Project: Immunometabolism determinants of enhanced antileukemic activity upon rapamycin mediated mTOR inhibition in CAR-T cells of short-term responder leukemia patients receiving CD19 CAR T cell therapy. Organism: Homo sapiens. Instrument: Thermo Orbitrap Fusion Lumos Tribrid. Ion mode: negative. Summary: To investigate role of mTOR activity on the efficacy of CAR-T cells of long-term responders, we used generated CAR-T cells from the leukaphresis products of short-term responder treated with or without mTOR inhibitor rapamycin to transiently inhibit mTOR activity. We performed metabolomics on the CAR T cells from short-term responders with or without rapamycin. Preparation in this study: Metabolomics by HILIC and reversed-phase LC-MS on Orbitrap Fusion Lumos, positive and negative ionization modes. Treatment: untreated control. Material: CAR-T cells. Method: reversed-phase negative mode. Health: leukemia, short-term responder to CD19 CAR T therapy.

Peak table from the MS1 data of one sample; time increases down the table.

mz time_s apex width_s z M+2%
316.855 85 1.7e5 10 - -
305.817 85 1.5e5 23 - -
411.655 85 1.2e5 5 - -
363.776 85 1.0e5 17 - -
254.854 86 1.9e5 15 - -
188.867 86 1.3e5 21 - -
222.916 86 8.7e4 12 - -
197.895 86 7.4e4 15 - -
175.036 87 1.5e5 5 - -
233.861 87 1.3e5 9 - -
665.070 87 1.1e5 8 - -
332.031 87 1.1e5 8 - -
132.030 88 1.2e5 5 - -
236.888 88 9.0e4 17 - -
128.882 88 7.4e4 8 - -
241.794 88 1.9e5 16 - -
187.874 88 1.4e5 15 - -
279.768 88 1.4e5 11 3 -
243.791 88 1.4e5 16 - -
190.863 88 8.9e4 18 - -
299.851 88 8.1e4 7 - -
197.804 89 3.5e5 5 - -
252.973 89 3.3e5 5 - -
274.955 89 1.8e5 5 - -
369.006 89 8.9e4 7 - -
231.864 90 4.1e5 9 - -
190.973 90 3.4e5 4 - -
115.004 90 3.0e5 6 - -
197.902 90 2.6e5 8 - -
221.903 90 2.5e5 5 - -
257.879 90 2.0e5 5 - -
212.955 90 2.0e5 5 - -
272.932 90 1.2e5 5 - -
259.876 90 1.2e5 5 - -
232.940 90 1.1e5 5 - -
192.970 90 1.1e5 5 - -
199.899 90 9.3e4 8 - -
223.901 90 9.0e4 8 - -
136.910 90 8.9e4 14 - -
342.825 90 8.4e4 6 - -
289.018 90 8.3e4 4 - -
190.905 90 7.8e4 10 - -
164.957 91 5.8e5 16 - -
241.892 91 4.3e5 8 - -
188.908 91 2.0e5 9 - -
277.770 91 1.5e5 11 1 -
211.831 91 1.3e5 21 - -
251.823 91 9.5e4 8 - -
309.880 91 8.2e4 7 - -
203.844 91 2.3e5 21 - -
180.900 91 1.8e5 15 - -
136.895 91 8.7e4 7 - -
204.902 91 7.9e4 10 - -
163.847 92 3.5e5 20 - -
161.850 92 3.3e5 21 - -
275.089 92 1.3e5 5 - -
221.842 92 1.3e5 9 - -
165.844 92 1.1e5 20 - -
104.954 92 1.1e5 14 - -
257.819 92 7.3e5 5 - -
125.873 92 7.2e5 20 - -
127.870 92 4.6e5 19 - -
135.902 92 3.2e5 15 - -
587.030 92 2.1e5 12 1 -
219.846 92 1.8e5 14 - -
219.863 92 1.5e5 14 - -
189.871 92 1.0e5 11 - -
213.873 92 9.4e4 13 - -
265.851 92 9.1e4 8 - -
153.869 93 7.4e5 9 - -
558.065 93 7.2e5 10 1 -
155.866 93 4.9e5 8 - -
164.927 93 9.3e4 14 - -
154.869 93 7.8e4 9 - -
270.912 93 7.7e4 8 - -
368.946 94 1.0e5 5 - -
580.047 94 8.5e4 8 - -
204.004 94 7.8e4 5 - -
313.995 94 7.7e4 5 - -
248.987 94 6.2e5 4 - -
159.860 94 5.5e5 6 - -
250.984 94 4.0e5 4 - -
310.987 94 2.8e5 5 - -
260.023 94 2.4e5 5 - -
341.148 94 2.1e5 4 - -
186.866 94 1.9e5 15 - -
268.031 94 1.8e5 4 - -
253.991 94 1.6e5 5 - -
284.026 94 1.5e5 5 - -
343.144 94 1.5e5 4 - -
251.995 94 1.5e5 6 - -
132.868 94 1.4e5 15 - -
249.995 94 1.3e5 4 - -
132.900 94 1.3e5 5 - -
172.868 94 1.1e5 15 - -
427.292 94 9.7e4 3 - -
137.892 94 8.7e4 7 - -
161.857 94 8.6e4 6 - -
129.867 94 8.4e4 8 - -
312.984 94 8.0e4 6 - -
